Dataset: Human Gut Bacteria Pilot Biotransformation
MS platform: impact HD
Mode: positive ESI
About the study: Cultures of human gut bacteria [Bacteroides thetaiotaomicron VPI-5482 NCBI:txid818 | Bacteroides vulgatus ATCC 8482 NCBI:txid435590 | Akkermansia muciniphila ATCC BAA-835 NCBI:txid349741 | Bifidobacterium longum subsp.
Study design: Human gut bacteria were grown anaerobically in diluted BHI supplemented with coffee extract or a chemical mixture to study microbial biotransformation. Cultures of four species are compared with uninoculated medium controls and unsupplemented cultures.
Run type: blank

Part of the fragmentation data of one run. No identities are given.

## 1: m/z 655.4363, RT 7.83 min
m/z	Relative
655.4350	1.00
653.5047	0.04
653.4489	0.04
653.3438	0.04
652.4250	0.04
575.4324	0.06
520.2524	0.04
519.2604	0.06
462.2919	0.05
461.2921	0.30
460.2885	0.63
446.2691	0.07
445.2634	0.21
264.1259	0.04
207.0698	0.04
195.0319	0.05
186.9607	0.04
184.8568	0.11
181.0476	0.04
174.9989	0.04
164.8886	0.04
122.9968	0.05

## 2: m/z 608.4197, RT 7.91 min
m/z	Relative
608.4202	1.00
606.3724	0.01
605.4166	0.01
527.4429	0.01
525.3870	0.01
299.1725	0.01
186.9625	0.01
184.8509	0.01
132.9423	0.01
104.9449	0.02

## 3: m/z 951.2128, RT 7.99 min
m/z	Relative
617.1398	0.09
616.1381	0.13
615.1391	0.29
545.1163	0.04
544.1177	0.13
543.1160	0.36
542.1177	0.53
541.1172	1.00
509.0906	0.06
508.0930	0.08
507.0874	0.18
469.0930	0.07
468.0932	0.10
467.0961	0.31
435.0639	0.09
434.0685	0.16
433.0685	0.45
359.0443	0.08

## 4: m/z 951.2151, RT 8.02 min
m/z	Relative
617.1362	0.07
616.1354	0.12
615.1378	0.23
544.1130	0.08
543.1173	0.32
542.1188	0.53
541.1179	1.00
509.0924	0.05
508.0882	0.06
507.0891	0.18
469.0938	0.06
468.0984	0.12
467.0946	0.30
435.0650	0.10
434.0649	0.11
433.0681	0.40
359.0463	0.09

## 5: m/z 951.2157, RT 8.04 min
m/z	Relative
617.1376	0.09
616.1428	0.18
615.1396	0.26
544.1169	0.12
543.1175	0.30
542.1185	0.53
541.1172	1.00
509.0867	0.05
508.0915	0.09
507.0869	0.16
469.0932	0.10
468.0948	0.14
467.0962	0.32
435.0672	0.08
434.0675	0.17
433.0683	0.47
359.0455	0.06

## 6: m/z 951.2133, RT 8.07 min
m/z	Relative
618.1349	0.04
617.1371	0.06
616.1410	0.13
615.1404	0.21
544.1181	0.09
543.1143	0.32
542.1175	0.47
541.1181	1.00
509.0868	0.04
508.0905	0.04
507.0903	0.16
469.0930	0.08
468.0956	0.13
467.0946	0.32
435.0651	0.07
434.0689	0.16
433.0679	0.45
359.0465	0.09

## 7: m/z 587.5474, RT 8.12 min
m/z	Relative
587.5452	1.00
585.5127	0.06
585.4450	0.34
585.3641	0.02
584.4300	0.02
579.9241	0.01
566.9142	0.01
519.2578	0.04
507.3633	0.02
323.1316	0.01
237.0860	0.02
186.9610	0.02
184.9482	0.01
174.9971	0.02
104.9422	0.03

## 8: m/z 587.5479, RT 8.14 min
m/z	Relative
587.5472	1.00
585.5239	0.04
585.4499	0.32
584.4620	0.02
579.9199	0.01
565.9099	0.02
529.3768	0.02
519.2595	0.04
485.3472	0.02
443.2297	0.02
423.0187	0.01
333.1816	0.01
317.1937	0.01
287.0596	0.01
104.9449	0.03

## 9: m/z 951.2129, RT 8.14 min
m/z	Relative
617.1418	0.07
616.1428	0.08
615.1378	0.18
544.1156	0.09
543.1175	0.40
542.1180	0.63
541.1171	1.00
509.0892	0.04
507.0869	0.14
469.0988	0.06
468.0954	0.14
467.0957	0.31
435.0640	0.06
434.0689	0.13
433.0660	0.50
359.0446	0.07

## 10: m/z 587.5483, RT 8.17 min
m/z	Relative
587.5481	1.00
585.5256	0.04
585.4493	0.47
530.3828	0.02
529.3895	0.02
520.2593	0.02
519.2622	0.07
209.0534	0.02
190.9975	0.02
186.9647	0.04
132.9448	0.02
107.9189	0.03
104.9414	0.02

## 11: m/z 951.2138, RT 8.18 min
m/z	Relative
617.1317	0.05
616.1390	0.10
615.1418	0.21
544.1201	0.07
543.1143	0.29
542.1198	0.42
541.1196	1.00
509.0833	0.05
508.0906	0.06
507.0948	0.11
469.0975	0.05
468.1012	0.13
467.0952	0.26
435.0685	0.09
434.0679	0.09
433.0656	0.29
359.0453	0.06

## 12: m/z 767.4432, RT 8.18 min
m/z	Relative
687.4429	0.10
686.4432	0.39
685.4380	1.00
519.2549	0.04
102.0783	0.06

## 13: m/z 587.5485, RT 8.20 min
m/z	Relative
587.5481	1.00
585.4520	0.18
519.2551	0.03
507.0551	0.01
405.2143	0.02
361.9231	0.02
359.2479	0.01
337.0912	0.01
329.1427	0.02
324.9936	0.01
259.0679	0.01
255.1012	0.02
237.0873	0.02
186.9635	0.02
184.8589	0.02
181.0544	0.01
123.0003	0.02
104.9462	0.04

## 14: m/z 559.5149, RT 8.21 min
m/z	Relative
559.5155	1.00
557.4898	0.07
557.4290	0.08
557.3101	0.06
520.2606	0.04
519.2600	0.06
504.3716	0.03
501.3842	0.03
477.3073	0.03
311.2816	0.03
307.1583	0.03
267.1024	0.02
247.1080	0.02
235.1069	0.03
186.9666	0.05
181.0484	0.04
177.0549	0.02
166.9750	0.03
104.9446	0.06

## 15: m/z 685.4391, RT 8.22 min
m/z	Relative
685.4392	1.00

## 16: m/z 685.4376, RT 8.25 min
m/z	Relative
685.4379	1.00

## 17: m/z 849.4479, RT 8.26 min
m/z	Relative
687.4450	0.11
686.4411	0.43
685.4384	1.00
104.9438	0.05

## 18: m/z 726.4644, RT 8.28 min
m/z	Relative
687.4448	0.11
686.4416	0.47
685.4379	1.00

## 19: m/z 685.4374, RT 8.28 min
m/z	Relative
685.4372	1.00

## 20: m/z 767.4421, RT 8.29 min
m/z	Relative
687.4448	0.11
686.4415	0.47
685.4371	1.00

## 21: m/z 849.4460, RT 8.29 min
m/z	Relative
687.4440	0.11
686.4411	0.50
685.4368	1.00
186.9626	0.05
104.9436	0.05

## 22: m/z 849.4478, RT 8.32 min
m/z	Relative
687.4451	0.12
686.4410	0.46
685.4376	1.00

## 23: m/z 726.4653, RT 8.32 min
m/z	Relative
687.4445	0.11
686.4413	0.48
685.4378	1.00

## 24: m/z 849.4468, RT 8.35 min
m/z	Relative
687.4440	0.10
686.4413	0.44
685.4380	1.00

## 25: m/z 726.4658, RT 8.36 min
m/z	Relative
687.4444	0.11
686.4413	0.47
685.4381	1.00

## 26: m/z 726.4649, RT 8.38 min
m/z	Relative
687.4437	0.12
686.4402	0.48
685.4366	1.00

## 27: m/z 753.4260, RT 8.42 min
m/z	Relative
687.4454	0.12
686.4410	0.43
685.4360	1.00
607.3922	0.05

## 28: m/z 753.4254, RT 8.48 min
m/z	Relative
687.4413	0.11
686.4417	0.45
685.4369	1.00
663.4536	0.04
88.0589	0.08

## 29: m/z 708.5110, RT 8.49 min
m/z	Relative
708.5204	0.05
665.4528	0.09
664.4540	0.29
663.4534	0.57
609.3969	0.12
608.3951	0.46
607.3899	0.78
553.3976	0.05
553.3372	0.09
552.3312	0.43
551.3246	1.00
497.2699	0.04
496.2647	0.14
495.2606	0.67
440.1921	0.08
439.1865	0.08

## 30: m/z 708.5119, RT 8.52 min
m/z	Relative
705.5333	0.08
705.3550	0.06
665.4554	0.13
664.4540	0.38
663.4559	0.81
609.3910	0.12
608.3942	0.40
607.3891	1.00
552.3300	0.29
551.3246	0.97
497.2646	0.08
496.2626	0.27
495.2577	0.62
439.1944	0.15
196.9599	0.04
193.0551	0.04
176.0310	0.06

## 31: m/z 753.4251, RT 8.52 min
m/z	Relative
687.4418	0.11
686.4386	0.61
685.4357	1.00
551.3221	0.07
88.0582	0.15

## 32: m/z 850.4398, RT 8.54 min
m/z	Relative
687.4398	0.13
686.4361	0.44
685.4333	1.00
186.9627	0.04

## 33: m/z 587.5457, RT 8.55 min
m/z	Relative
587.5445	1.00
585.4377	0.11
566.9072	0.04
565.9059	0.04
520.2500	0.05
519.2600	0.07
361.9312	0.05
269.0507	0.04
205.0110	0.04
184.9440	0.04
163.0336	0.04
107.9184	0.04

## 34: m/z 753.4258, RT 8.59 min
m/z	Relative
687.4474	0.11
686.4409	0.47
685.4384	1.00
663.4537	0.05
607.3871	0.06
551.3248	0.05
88.0587	0.15

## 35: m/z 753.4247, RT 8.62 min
m/z	Relative
687.4382	0.10
686.4427	0.46
685.4384	1.00
607.3954	0.07
551.3233	0.05
88.0593	0.11

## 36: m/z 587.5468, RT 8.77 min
m/z	Relative
587.5469	1.00
585.5322	0.11
585.4497	0.02
585.2615	0.02
579.9141	0.02
547.9037	0.02
519.2546	0.04
469.2306	0.02
447.1960	0.02
318.9009	0.03
235.1033	0.02
221.0961	0.02
205.0175	0.02
160.9830	0.04
104.9450	0.03

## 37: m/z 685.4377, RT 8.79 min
m/z	Relative
685.4383	1.00

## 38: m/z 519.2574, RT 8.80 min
m/z	Relative
519.2570	1.00
517.4741	0.02
517.3716	0.04
517.3157	0.02
437.1892	0.01
370.1595	0.01
351.1662	0.02
295.1267	0.01
277.1168	0.02
267.1464	0.02
251.1144	0.02
186.9611	0.01
179.0331	0.02
176.0016	0.01
175.0004	0.03
104.9448	0.02

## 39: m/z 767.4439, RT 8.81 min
m/z	Relative
687.4454	0.14
686.4410	0.44
685.4379	1.00
102.0788	0.06

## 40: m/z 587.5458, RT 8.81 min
m/z	Relative
587.5482	1.00
585.5376	0.14
585.4905	0.08
585.4211	0.04
585.3796	0.04
585.3145	0.03
580.9337	0.03
579.9325	0.04
565.9102	0.05
547.8893	0.04
519.2541	0.04
481.8793	0.03
355.9135	0.03
325.1725	0.02
318.9039	0.04
283.2426	0.03
179.0712	0.03
122.9986	0.04
118.9621	0.03

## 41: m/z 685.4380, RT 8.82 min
m/z	Relative
685.4374	1.00

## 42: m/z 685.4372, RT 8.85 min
m/z	Relative
685.4370	1.00

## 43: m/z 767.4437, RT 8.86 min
m/z	Relative
687.4383	0.11
686.4417	0.48
685.4359	1.00
102.0779	0.06

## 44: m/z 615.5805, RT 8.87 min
m/z	Relative
615.5796	1.00
613.5583	0.04
613.4880	0.02
613.4392	0.04
613.3503	0.04
559.5111	0.03
483.2827	0.02
399.1566	0.02
367.1609	0.02
139.0318	0.03
137.0147	0.03
122.9969	0.02
104.9430	0.03

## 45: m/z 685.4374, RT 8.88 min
m/z	Relative
685.4377	1.00

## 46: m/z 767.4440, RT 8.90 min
m/z	Relative
765.4195	0.04
687.4457	0.13
686.4418	0.46
685.4371	1.00
102.0777	0.12

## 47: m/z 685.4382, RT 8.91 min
m/z	Relative
685.4390	1.00

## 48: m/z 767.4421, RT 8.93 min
m/z	Relative
687.4511	0.08
686.4417	0.56
685.4368	1.00
104.9434	0.07
102.0797	0.12

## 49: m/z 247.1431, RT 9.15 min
m/z	Relative
184.8535	0.15
166.9723	0.15
165.0788	0.07
162.8683	0.04
148.0481	0.24
125.0466	0.05
124.0434	1.00
104.9427	0.13
82.8914	0.05
80.8953	0.13

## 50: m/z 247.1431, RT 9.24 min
m/z	Relative
184.8543	0.06
165.0809	0.08
148.0463	0.14
125.0447	0.04
124.0430	1.00
107.9189	0.07
107.0124	0.10

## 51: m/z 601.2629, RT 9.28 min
m/z	Relative
581.9221	0.14
580.9263	0.40
579.9243	1.00
577.9363	0.16
563.9186	0.08
562.9131	0.10
561.9109	0.37
559.9167	0.10
543.9029	0.19
525.9044	0.08
520.2597	0.16
519.2565	0.53
360.7515	0.07
302.7881	0.11
300.7918	0.09
256.8000	0.19
254.8006	0.08
244.8207	0.14
242.8231	0.15
220.8837	0.08
196.8326	0.07
184.8548	0.29

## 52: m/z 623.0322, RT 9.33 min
m/z	Relative
623.0333	1.00
559.0139	0.04
558.0165	0.28
541.0049	0.09
540.0022	0.83
478.9830	0.05
477.9872	0.25
475.9878	0.24
457.9770	0.04
455.9824	0.15
415.9658	0.10
413.9687	0.04
395.9649	0.04
393.9618	0.18
371.9596	0.05
351.9471	0.08
346.7751	0.04
331.9376	0.11
300.7886	0.05
289.9258	0.05
244.8228	0.05
184.8573	0.10

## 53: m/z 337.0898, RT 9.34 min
m/z	Relative
254.9606	0.04
186.9636	0.31
184.8561	0.05
172.9452	0.12
104.9439	1.00
90.9252	0.08

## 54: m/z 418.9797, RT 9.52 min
m/z	Relative
337.0905	0.07
268.9763	0.06
254.9621	0.10
187.9658	0.04
186.9641	0.57
176.0314	0.04
172.9465	0.16
104.9437	1.00
90.9230	0.04

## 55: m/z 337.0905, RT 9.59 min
m/z	Relative
337.0898	0.44
292.9675	1.00
290.8940	0.13
274.9550	0.28
272.8877	0.06
256.9429	0.10
253.8788	0.06
252.9471	0.08
250.9519	0.15
248.8764	0.10
246.8842	0.15
244.8806	0.08
234.9339	0.08
228.8712	0.07
186.9618	0.07
154.9269	0.06
152.9678	0.13
134.9550	0.17
116.9402	0.19
110.0242	0.07
104.9439	0.15
98.9251	0.21

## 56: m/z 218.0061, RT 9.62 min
m/z	Relative
214.9951	0.10
196.9816	0.08
173.9496	0.08
170.9470	0.06
169.9170	0.05
168.9432	0.10
155.9382	0.06
152.9682	0.27
152.9365	0.07
151.9327	0.06
150.9313	0.57
149.9452	0.05
134.9551	0.35
133.9326	0.10
133.8880	0.05
132.9174	0.26
131.9331	0.05
116.9409	0.54
108.9083	0.05
104.9851	0.07
98.9250	1.00
90.8944	0.09

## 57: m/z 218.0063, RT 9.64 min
m/z	Relative
214.9947	0.10
196.9813	0.06
174.9538	0.06
173.9507	0.14
170.9461	0.06
168.9453	0.15
152.9698	0.35
151.9009	0.10
150.9316	1.00
149.9455	0.07
142.9156	0.08
134.9556	0.57
133.9299	0.09
132.9181	0.52
116.9401	0.81
111.9371	0.06
108.9086	0.08
104.9854	0.07
100.8945	0.06
98.9253	0.97
90.8954	0.11
72.8794	0.13

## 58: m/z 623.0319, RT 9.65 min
m/z	Relative
623.0316	1.00
558.0146	0.29
541.0052	0.10
540.0028	0.69
477.9842	0.29
475.9850	0.13
457.9781	0.05
455.9799	0.15
415.9620	0.08
413.9650	0.10
393.9591	0.15
353.9443	0.04
351.9458	0.07
331.9387	0.08
289.9241	0.05

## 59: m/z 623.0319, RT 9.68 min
m/z	Relative
623.0320	1.00
558.0153	0.26
541.0057	0.10
540.0029	0.76
477.9837	0.28
475.9892	0.15
457.9768	0.04
455.9803	0.12
415.9639	0.09
413.9683	0.09
393.9591	0.13
351.9473	0.06
331.9375	0.07
289.9250	0.04

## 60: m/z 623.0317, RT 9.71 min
m/z	Relative
623.0317	1.00
558.0146	0.25
541.0068	0.08
540.0033	0.73
478.9859	0.04
477.9835	0.31
475.9865	0.16
457.9786	0.06
455.9804	0.14
415.9625	0.11
413.9681	0.10
393.9601	0.14
353.9448	0.04
351.9460	0.06
331.9393	0.06

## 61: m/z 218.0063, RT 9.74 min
m/z	Relative
214.9948	0.12
196.9824	0.06
173.9508	0.10
168.9447	0.21
155.9387	0.09
152.9692	0.31
152.9350	0.04
151.9337	0.05
150.9314	1.00
142.9141	0.09
134.9551	0.54
133.9181	0.07
132.9184	0.54
129.9511	0.06
116.9405	0.49
111.9359	0.05
108.9109	0.09
104.9854	0.09
98.9251	0.97
90.8957	0.17
72.8786	0.05
70.9001	0.06

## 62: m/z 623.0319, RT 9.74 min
m/z	Relative
623.0324	1.00
558.0145	0.24
541.0052	0.09
540.0031	0.73
478.9843	0.03
477.9836	0.25
475.9869	0.17
457.9773	0.04
455.9792	0.13
415.9626	0.09
413.9680	0.10
393.9591	0.14
351.9459	0.06
331.9380	0.07
289.9235	0.04
